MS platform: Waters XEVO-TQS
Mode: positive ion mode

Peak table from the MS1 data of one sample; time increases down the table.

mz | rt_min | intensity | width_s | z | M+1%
305.517 | 13.32 | 4.1e7 | 72 | - | -
334.819 | 13.32 | 8.5e6 | 80 | - | -
90.923 | 13.32 | 7.6e6 | 82 | - | -
430.095 | 13.32 | 6.9e6 | 70 | 2 | 67
430.158 | 13.32 | 6.2e6 | 74 | - | -
335.008 | 13.32 | 5.5e6 | 56 | - | -
429.780 | 13.32 | 5.1e6 | 38 | - | -
348.368 | 13.32 | 5.0e6 | 58 | - | -
373.762 | 13.32 | 4.8e6 | 34 | - | -
240.734 | 13.32 | 4.7e6 | 46 | - | -
334.252 | 13.35 | 6.2e7 | 70 | - | -
334.126 | 13.35 | 6.1e7 | 68 | 2 | 47
334.441 | 13.35 | 5.8e7 | 68 | - | -
334.063 | 13.35 | 5.7e7 | 70 | - | -
326.123 | 13.35 | 1.1e7 | 76 | - | -
325.871 | 13.35 | 1.1e7 | 56 | - | -
91.049 | 13.35 | 8.7e6 | 64 | - | -
334.882 | 13.35 | 6.8e6 | 80 | - | -
430.284 | 13.35 | 5.8e6 | 58 | - | -
362.924 | 13.35 | 5.6e6 | 48 | - | -
428.393 | 13.35 | 5.3e6 | 66 | - | -
335.072 | 13.35 | 5.2e6 | 58 | - | -
363.176 | 13.35 | 5.0e6 | 50 | - | -
331.480 | 13.35 | 4.5e6 | 18 | - | -
303.753 | 13.39 | 1.3e8 | 80 | - | -
304.572 | 13.39 | 1.2e8 | 76 | 2 | 41
304.698 | 13.39 | 6.2e7 | 80 | - | -
305.328 | 13.39 | 5.3e7 | 74 | - | -
304.761 | 13.39 | 5.3e7 | 76 | - | -
305.265 | 13.39 | 5.2e7 | 76 | - | -
305.202 | 13.39 | 5.1e7 | 76 | 2 | 25
305.139 | 13.39 | 5.1e7 | 72 | 2 | 41
305.391 | 13.39 | 5.0e7 | 76 | - | -
304.950 | 13.39 | 5.0e7 | 72 | - | -
304.824 | 13.39 | 4.9e7 | 74 | - | -
304.887 | 13.39 | 4.6e7 | 78 | - | -
334.567 | 13.39 | 4.0e7 | 76 | - | -
90.734 | 13.39 | 7.4e6 | 66 | - | -
430.221 | 13.39 | 5.9e6 | 74 | - | -
348.431 | 13.39 | 5.3e6 | 56 | - | -
